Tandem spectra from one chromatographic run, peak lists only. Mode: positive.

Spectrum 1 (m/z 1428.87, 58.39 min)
1394.579 100
1408.940 28
1212.416 16
1300.928 14
1269.146 11
1116.497 11
1343.242 9
1397.758 9
1319.655 9
1288.149 9
1358.481 8
1264.157 8
651.604 8
1367.224 6
1328.152 6
1324.479 5
1389.385 5
429.268 4
1196.603 4
1001.554 4

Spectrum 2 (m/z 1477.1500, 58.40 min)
1447.916 100
1438.189 49
1449.632 41
1458.653 17
1448.608 14
1453.021 13
1275.793 10
1368.629 8
1230.506 7
778.609 6
1408.268 6
1166.209 6
1455.901 6
1321.654 6
1466.245 6
1175.444 6
1284.121 5
1279.493 5
1233.272 5
1252.349 5
1446.428 5
1136.443 4

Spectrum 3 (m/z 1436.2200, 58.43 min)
1411.569 100
1410.872 82
1401.208 37
1385.046 36
1351.494 31
1418.455 27
1230.752 26
716.058 21
1336.752 18
1310.025 17
1390.592 17
1363.979 16
1368.180 16
1107.071 15
1400.129 15
1398.664 15
1246.304 14
1417.392 13
1236.197 13
1387.809 13
1377.239 13
1300.099 12

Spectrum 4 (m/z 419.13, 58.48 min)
148.936 100
274.956 98
293.036 50
126.921 43
282.902 25
350.877 25
360.931 16
358.923 15
166.958 10
281.934 9
401.191 8
349.882 6
302.044 6
300.860 5
332.697 5
360.101 5
302.917 5
351.939 4
291.901 4

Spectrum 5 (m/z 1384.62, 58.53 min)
1360.764 100
1232.439 57
1346.667 55
1337.018 34
1290.455 26
1306.653 20
1284.862 18
1362.175 17
1312.232 17
1118.614 16
1348.445 14
1190.741 14
1247.172 13
1299.072 13
1287.771 13
1315.729 12
1235.755 11
1246.508 11
1337.823 11
1319.448 11
1336.094 10
1358.499 10

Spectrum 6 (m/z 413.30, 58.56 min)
301.117 100
344.835 16
302.201 13
171.069 9
189.027 8
354.867 8
352.891 7
276.859 7

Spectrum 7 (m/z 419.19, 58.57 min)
274.790 100
148.950 82
126.951 39
293.096 37
350.954 29
282.850 22
360.860 10
401.172 6
166.995 6
358.830 6
332.916 5
334.953 5
300.829 4
281.868 4
302.799 4
373.017 4
349.745 4

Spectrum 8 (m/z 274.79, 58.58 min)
148.975 100
127.073 60
85.037 32
205.860 8
154.919 5

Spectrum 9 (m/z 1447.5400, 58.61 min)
1422.165 100
1420.082 82
1343.239 21
1407.514 20
1424.340 20
1321.759 19
1410.456 18
1408.339 16
1348.613 14
1429.947 14
1252.026 14
1134.237 13
1415.499 13
1076.723 13
1324.814 12
1353.583 12
1330.393 12
1384.221 12
1329.362 12
1345.068 11
1296.787 11
1242.625 10

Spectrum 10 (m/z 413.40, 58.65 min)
301.132 100
302.228 16
344.837 13
189.072 9
352.843 9
170.984 8
354.832 7
216.957 4

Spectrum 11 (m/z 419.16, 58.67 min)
274.896 100
148.990 99
293.085 57
127.003 48
274.289 30
350.839 30
282.831 23
167.029 10
360.838 8
358.797 8
302.875 7
401.143 7
334.880 7
360.188 7
282.060 6
351.836 6
224.954 5
357.914 4
291.023 4

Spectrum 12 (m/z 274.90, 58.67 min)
148.963 100
85.027 26
127.131 22

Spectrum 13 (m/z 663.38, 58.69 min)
607.489 100
551.288 43
606.883 11
495.402 5

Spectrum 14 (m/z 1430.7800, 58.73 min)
1401.534 100
1361.807 27
1411.406 23
1377.292 17
1339.623 13
1412.015 13
1395.288 12
1374.805 9
1307.233 9
1158.473 8
1293.128 8
1413.050 8
1399.532 8
868.329 7
1383.315 7
1362.441 7
1184.329 6
1190.596 6
1381.902 6
1209.435 6
1385.040 5
1380.902 5

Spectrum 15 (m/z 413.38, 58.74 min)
301.153 100
302.152 15
344.732 13
189.009 8
354.743 8
352.851 8
170.897 8

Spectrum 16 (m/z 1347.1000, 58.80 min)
1266.297 100
1200.829 35
1108.252 27
1322.628 25
1330.069 25
1334.506 25
1288.348 24
1160.411 23
889.801 21
1296.690 21
1277.762 20
1179.754 19
1277.048 18
1089.518 17
1210.286 16
1302.901 16
989.989 16
1298.424 15
1323.470 14
699.225 14
1228.490 14
497.554 13

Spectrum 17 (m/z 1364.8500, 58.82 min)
1302.650 100
1340.323 86
1227.069 68
1316.817 35
1324.959 31
1336.701 31
1329.117 30
1332.201 29
1327.502 26
1170.306 25
1334.241 25
1294.704 25
1342.108 25
1330.851 22
1271.802 22
1270.850 21
1308.323 17
1306.705 15
534.226 14
1229.337 14
1321.121 13
739.683 11

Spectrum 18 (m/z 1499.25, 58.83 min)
1441.049 100
1475.989 23
1483.801 20
1362.047 16
1208.140 16
1452.394 15
1369.436 15
1279.196 13
1464.778 13
1039.469 11
1256.503 10
503.213 9
1242.562 9
1465.970 9
1414.675 8
1397.213 8
1481.725 8
1434.127 8
1438.553 7
1294.518 7
1405.743 7
888.784 7

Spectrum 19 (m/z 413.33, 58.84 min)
301.113 100
302.161 14
344.892 14
171.010 8
189.006 8
352.826 8
354.927 6

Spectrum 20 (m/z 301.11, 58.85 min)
171.001 100
188.924 95
190.002 12
171.954 8
153.000 4

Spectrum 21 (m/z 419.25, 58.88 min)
275.004 100
149.017 99
293.084 59
126.975 56
350.841 30
282.826 27
360.921 15
358.940 12
302.983 9
334.928 9
401.218 8
332.804 7
290.856 6
167.105 6
281.921 6
351.963 5
300.963 5
225.039 4
222.794 4
292.142 4

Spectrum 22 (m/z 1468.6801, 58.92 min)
1426.038 100
1449.150 35
1296.330 22
1341.894 22
1366.060 19
1230.158 19
1283.477 18
1442.667 17
1259.266 16
1450.164 16
1143.659 14
1383.994 13
1421.002 12
1436.219 12
1435.492 12
1387.921 11
1272.944 11
1276.350 11
1213.202 10
1412.651 9
1061.661 9
1466.808 9

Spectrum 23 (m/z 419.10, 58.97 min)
274.857 100
149.003 90
126.956 46
293.029 44
350.900 24
282.775 17
274.216 17
166.901 9
360.843 9
358.845 8
281.883 7
332.832 6
334.785 6
351.913 5
360.083 5
300.940 5
401.091 4

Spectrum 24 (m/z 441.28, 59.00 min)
315.134 100
384.113 49
382.921 45
372.835 43
380.975 29
423.219 26
316.233 22
326.958 19
324.815 17
304.892 16
258.911 15
356.832 15
380.308 13
395.102 12
372.090 11
170.958 11
373.924 11
322.899 10
278.995 10
328.109 10
323.878 9
394.057 9

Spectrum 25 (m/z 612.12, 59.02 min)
356.059 100
355.058 73
357.147 53
267.053 13
542.671 12
474.778 9
281.022 9
268.046 8
476.802 8
544.734 8
282.139 7
221.035 6
552.714 6
494.809 6
269.030 6
372.019 6
594.056 4
496.839 4
371.090 4

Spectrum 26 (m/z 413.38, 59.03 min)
301.104 100
302.136 16
344.788 14
170.933 9
352.828 8
189.021 8
354.956 7

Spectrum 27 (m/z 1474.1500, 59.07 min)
1405.874 100
1446.964 65
1295.453 64
1430.463 27
1457.125 25
1417.015 22
1413.559 22
1355.389 21
1454.774 20
1063.349 20
954.410 19
1457.912 19
1445.680 18
1046.178 18
1323.717 18
1382.954 17
835.078 16
1054.088 16
1303.080 16
784.285 15
1180.104 15
1441.843 14

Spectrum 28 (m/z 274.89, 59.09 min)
149.017 100
84.999 14
256.092 10
207.006 5

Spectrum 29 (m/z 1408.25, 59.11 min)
1381.337 100
1322.321 49
1389.108 37
1282.475 36
1342.906 36
1391.696 33
1291.558 29
1239.227 29
1384.774 28
1279.961 27
1341.955 26
1044.579 25
1202.092 23
1264.758 21
1319.436 20
1365.917 20
1340.069 20
1273.647 19
1272.298 18
1039.616 18
1371.634 18
1276.071 17

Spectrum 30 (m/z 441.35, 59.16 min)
315.129 100
372.848 53
384.152 40
382.875 37
422.953 30
326.901 25
380.894 22
324.817 20
304.947 15
384.985 14
316.224 14
258.814 13
322.976 12
404.981 12
382.143 12
424.223 11
380.052 11
354.938 11
328.079 10
322.153 8
398.740 8
256.871 7

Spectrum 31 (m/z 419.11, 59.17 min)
274.983 100
149.023 92
293.034 55
127.020 48
350.888 29
282.871 22
360.845 14
274.221 10
358.955 8
401.291 8
400.416 6
302.847 6
281.829 6
225.021 6
300.936 5
334.855 5
358.333 5
351.851 4
167.056 4

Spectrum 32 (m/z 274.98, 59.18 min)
149.007 100
127.058 47
84.958 23

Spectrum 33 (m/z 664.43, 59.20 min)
608.339 100
552.310 40
607.547 30
551.295 17

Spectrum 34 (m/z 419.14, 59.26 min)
274.731 100
148.968 81
293.088 46
127.003 38
282.925 23
350.902 22
360.874 8
401.230 7
166.985 6
358.929 6
300.959 5
334.839 5

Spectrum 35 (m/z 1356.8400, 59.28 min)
1329.667 100
1338.046 28
1321.453 18
1273.487 17
1238.677 16
1151.444 14
1335.947 14
1261.048 14
1104.349 12
1269.212 12
1349.391 12
1241.462 11
1235.445 11
1162.900 10
1296.758 10
1129.706 9
1116.491 9
786.454 7
1263.266 7
1134.457 7
955.685 7
1221.428 7

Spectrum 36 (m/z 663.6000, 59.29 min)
607.333 100
608.352 43
551.292 40
552.387 19
495.380 7
526.701 5
594.754 5

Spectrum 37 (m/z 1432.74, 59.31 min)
1395.656 100
1407.592 98
1372.604 97
1408.516 75
1402.314 54
1335.818 23
1362.742 21
1317.858 21
1338.923 20
1345.202 19
1030.440 14
1383.256 14
1364.986 10
1131.526 9
1227.208 9
1391.693 9
1413.390 9
1303.882 8
1389.841 8
1297.265 8
1329.058 7
918.602 6

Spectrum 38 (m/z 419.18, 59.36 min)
274.997 100
149.031 94
293.020 48
126.986 40
282.876 25
350.834 23
274.280 20
360.801 14
359.028 9
302.902 6
167.014 6
401.206 5
222.912 5
334.944 5
300.957 5
281.886 5
349.864 5
351.962 5
382.987 4
290.819 4
332.925 4

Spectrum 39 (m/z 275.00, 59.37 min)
148.915 100
127.113 46
206.044 25
84.978 11
201.139 9
206.983 4

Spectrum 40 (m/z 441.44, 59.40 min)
315.218 100
372.859 46
382.918 44
384.088 37
384.895 37
326.864 28
316.251 25
423.313 20
394.962 20
380.840 20
325.011 19
322.906 18
405.046 17
304.900 15
268.902 12
373.853 9
324.384 9
424.162 9
258.782 9
206.939 8
256.893 8
356.948 8

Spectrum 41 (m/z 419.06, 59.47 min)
274.967 100
148.937 99
293.038 46
127.034 36
282.813 28
350.897 24
274.280 21
360.840 16
358.845 10
281.857 10
300.775 9
334.820 8
332.770 8
401.106 8
166.946 7
349.816 7
302.848 6
351.874 5
357.931 5
222.809 4

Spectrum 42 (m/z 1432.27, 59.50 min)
1387.609 100
1405.951 71
1350.195 48
1401.314 39
1391.597 25
1173.581 18
1362.182 18
1408.968 15
1394.259 14
1380.234 14
1114.351 13
1367.034 11
1313.122 11
1429.759 11
1414.483 11
1373.304 10
1217.404 10
1412.815 8
759.172 8
704.970 8
876.611 7
695.449 7

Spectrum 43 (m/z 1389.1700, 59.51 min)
1368.600 100
1371.828 84
1352.179 80
998.477 74
1184.574 73
1340.630 67
1217.700 66
1319.570 63
1346.810 63
660.255 60
1330.568 57
1204.368 56
1363.498 52
1353.677 51
1295.545 49
1366.673 48
1122.021 46
1370.462 45
1144.062 39
958.234 35
1254.128 35
985.669 34

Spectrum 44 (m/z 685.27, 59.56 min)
429.004 100
340.993 49
430.050 37
355.112 22
431.121 19
342.132 13
266.996 7
343.052 7
548.708 6
356.141 6
568.637 5
667.608 5
616.662 4
626.750 4

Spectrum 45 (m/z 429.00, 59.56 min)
341.023 100
342.037 24
358.705 10

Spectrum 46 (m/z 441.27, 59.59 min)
315.242 100
384.135 49
372.785 40
382.820 38
423.166 31
324.949 26
354.866 25
316.242 21
381.007 19
394.946 18
258.884 15
322.811 15
304.917 14
404.922 14
326.810 14
269.063 13
323.923 12
170.997 11
327.880 10
256.798 10
325.878 9
385.025 8

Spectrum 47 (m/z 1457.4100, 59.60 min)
1429.571 100
1428.603 62
1410.745 11
1424.562 10
1437.799 9
1398.027 9
1320.108 9
1409.751 8
1203.310 7
1381.139 7
1371.093 6
1004.223 6
1430.415 5
1426.970 5
1373.750 5
1229.198 4
1368.138 4
1303.365 4
1387.062 4
1391.397 4

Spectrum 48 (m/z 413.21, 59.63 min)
301.140 100
302.244 14
344.917 10
352.797 9
189.066 9
171.004 8
354.895 5
328.817 4

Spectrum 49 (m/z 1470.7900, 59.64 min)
1447.038 100
1439.515 43
1427.103 12
1412.171 12
1423.810 10
1456.798 9
1428.524 9
1338.218 9
1415.092 8
1436.565 7
1440.290 7
959.153 7
1434.944 7
1256.650 6
1429.629 6
1383.031 5

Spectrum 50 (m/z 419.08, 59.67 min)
148.999 100
275.008 89
126.968 51
293.063 47
282.825 25
350.919 22
274.216 22
360.842 18
401.204 12
358.704 9
300.988 9
302.798 9
167.056 8
332.867 7
281.930 7
351.871 6
349.794 6
334.877 5
290.878 5
288.954 5
372.988 4

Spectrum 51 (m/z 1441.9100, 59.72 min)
1412.761 100
1395.614 92
1416.985 33
1409.567 32
1414.894 27
1418.524 26
1299.083 25
1430.862 22
1421.511 22
769.439 20
1400.003 19
1208.506 17
915.559 15
1326.204 13
1372.348 12
689.711 12
1406.365 11
782.575 11
1304.021 11
883.504 11
1381.188 11
1351.342 10

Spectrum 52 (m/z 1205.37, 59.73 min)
1136.409 100
1182.412 56
1186.620 42
1127.594 38
1089.854 38
1087.601 38
907.285 37
1161.544 33
1191.216 32
1169.694 30
1010.432 28
984.672 28
779.635 28
341.211 28
1068.461 28
1135.385 27
1147.733 26
1112.452 24
1088.445 23
896.328 22
1158.781 21
1170.440 21

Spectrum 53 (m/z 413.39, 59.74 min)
301.160 100
302.169 18
344.843 14
189.002 11
352.867 9
170.980 8
354.839 8
276.899 4

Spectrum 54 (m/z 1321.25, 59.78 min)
1283.802 100
1298.450 37
1297.606 28
1186.192 24
944.967 24
1250.652 23
1300.074 23
1236.017 22
1189.895 20
854.041 18
1290.414 17
1184.390 16
1075.051 14
1126.049 14
1224.155 14
1263.955 14
1178.270 12
989.467 11
978.166 11
991.819 11
1146.701 10
592.535 10

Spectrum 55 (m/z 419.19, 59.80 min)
274.848 100
148.947 88
293.053 46
126.988 43
282.861 21
350.874 16
274.247 14
360.801 12
282.028 7
334.902 6
166.959 6
358.900 6
300.859 5
290.966 5
401.129 4
332.771 4

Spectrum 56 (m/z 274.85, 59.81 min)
149.069 100
127.018 88
84.955 34
206.823 20

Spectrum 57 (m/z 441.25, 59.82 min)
315.116 100
382.882 39
372.818 36
384.128 25
380.883 23
326.687 23
324.872 19
322.785 14
422.469 13
423.219 12
316.262 12
380.172 12
395.050 11
328.189 10
258.892 9
354.875 8
405.141 8
424.165 8
170.932 7
268.930 7
404.158 7
305.047 7

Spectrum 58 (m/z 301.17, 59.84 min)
189.022 100
170.973 65
172.041 11
190.111 7

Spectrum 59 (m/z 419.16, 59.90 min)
274.965 100
148.928 94
293.092 54
126.963 45
350.904 20
282.921 19
274.246 14
360.861 13
282.147 10
358.920 7
166.964 7
302.797 6
300.787 6
401.213 6
334.788 6
351.940 5
349.891 5
360.199 4
372.921 4
224.773 4
332.928 4

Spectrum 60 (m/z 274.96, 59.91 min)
148.894 100
126.997 55
85.011 26
90.889 14
151.085 14
206.806 10

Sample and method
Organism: Pelagomonas sp.
Instrument: LTQ XL
Preparation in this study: Total lipid extracts of phytoplankton cultures analysed by LC-MS on an LTQ XL in positive ion mode.
Strain: CCMP1756
Medium: iron-free medium
Method: LTQ XL, positive mode
Extract: total lipid extract
Project: Eukaryotic marine phytoplankton cultures total lipid extracts positive mode
